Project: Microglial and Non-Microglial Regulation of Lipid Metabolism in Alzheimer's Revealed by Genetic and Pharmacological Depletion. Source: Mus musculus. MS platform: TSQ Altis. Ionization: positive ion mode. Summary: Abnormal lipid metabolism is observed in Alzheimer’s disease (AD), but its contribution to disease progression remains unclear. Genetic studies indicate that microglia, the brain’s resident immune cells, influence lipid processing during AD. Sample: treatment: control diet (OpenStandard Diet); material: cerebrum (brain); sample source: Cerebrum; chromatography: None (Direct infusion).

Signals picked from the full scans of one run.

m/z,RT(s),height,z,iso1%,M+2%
655.4,5,2.3e5,-,-,-
860.3,6,2.9e5,-,-,-
621.1,6,2.6e5,-,-,-
997.9,7,2.2e5,-,-,-
827.3,8,3.5e5,-,-,-
862.7,8,2.7e5,-,-,-
892.0,8,2.3e5,-,-,-
822.9,9,4.9e5,-,-,-
583.3,9,3.0e5,-,-,-
925.7,9,2.4e5,-,-,-
872.0,9,2.2e5,-,-,-
930.1,9,2.2e5,-,-,-
931.5,10,2.3e5,-,-,-
596.8,11,2.3e5,-,-,-
603.9,12,2.9e5,-,-,-
744.9,13,3.8e5,-,-,-
974.6,13,2.4e5,-,-,-
746.7,14,1.2e6,-,-,-
677.3,14,3.5e5,-,-,-
603.4,14,2.6e5,-,-,-
625.4,14,2.4e5,-,-,-
861.2,16,2.8e5,-,-,-
595.0,16,2.2e5,-,-,-
889.3,17,2.3e5,-,-,-
928.4,17,2.3e5,-,-,-
751.6,18,6.8e5,-,-,-
629.7,18,3.4e5,-,-,-
878.8,18,3.3e5,-,-,-
579.1,18,3.1e5,-,-,-
870.9,18,2.8e5,-,-,-
553.2,18,2.6e5,-,-,-
916.5,18,2.5e5,-,-,-
890.2,18,2.3e5,-,-,-
633.9,18,2.3e5,-,-,-
645.8,19,2.8e5,-,-,-
893.6,19,2.7e5,-,-,-
954.9,19,2.6e5,-,-,-
993.0,19,2.3e5,-,-,-
908.1,19,2.2e5,-,-,-
622.8,19,2.2e5,-,-,-
983.7,19,2.2e5,-,-,-
731.4,20,6.0e5,-,-,-
937.5,20,2.9e5,-,-,-
886.7,20,2.8e5,-,-,-
873.6,20,2.8e5,-,-,-
687.8,20,2.8e5,-,-,-
597.4,20,2.5e5,-,-,-
630.6,20,2.4e5,-,-,-
933.3,20,2.3e5,-,-,-
986.9,20,2.2e5,-,-,-
717.8,21,2.9e5,-,-,-
627.5,21,2.7e5,-,-,-
920.8,21,2.4e5,-,-,-
671.5,21,2.4e5,-,-,-
655.9,21,2.3e5,-,-,-
686.2,21,2.3e5,-,-,-
618.1,21,2.2e5,-,-,-
949.3,21,2.2e5,-,-,-
585.3,22,3.2e5,-,-,-
715.8,22,3.0e5,-,-,-
857.9,22,2.7e5,-,-,-
825.7,23,3.7e5,-,-,-
896.0,23,3.1e5,-,-,-
966.7,23,2.8e5,-,-,-
670.2,23,2.5e5,-,-,-
922.7,23,2.3e5,-,-,-
916.8,23,2.3e5,-,-,-
972.8,23,2.2e5,-,-,-
570.6,24,3.2e5,-,-,-
688.7,24,3.1e5,-,-,-
852.3,24,3.0e5,-,-,-
925.6,24,2.4e5,-,-,-
919.7,24,2.4e5,-,-,-
569.0,24,2.4e5,-,-,-
947.8,24,2.4e5,-,-,-
591.1,24,2.2e5,-,-,-
721.2,25,6.5e5,-,-,-
727.6,25,3.6e5,-,-,-
959.2,25,2.6e5,-,-,-
910.5,25,2.4e5,-,-,-
880.4,25,2.4e5,-,-,-
746.4,26,9.2e5,-,-,-
869.2,26,3.3e5,-,-,-
882.5,26,2.9e5,-,-,-
571.5,26,2.6e5,-,-,-
601.9,26,2.6e5,-,-,-
877.4,26,2.5e5,-,-,-
916.1,26,2.5e5,-,-,-
559.4,26,2.5e5,-,-,-
891.9,26,2.3e5,-,-,-
867.3,26,2.2e5,-,-,-
551.4,27,2.9e5,-,-,-
647.1,27,2.3e5,-,-,-
864.8,28,5.7e5,1,34,-
717.0,28,3.6e5,-,-,-
728.5,28,3.3e5,-,-,-
885.8,28,2.7e5,-,-,-
575.0,28,2.6e5,-,-,-
619.1,28,2.4e5,-,-,-
940.4,28,2.3e5,-,-,-
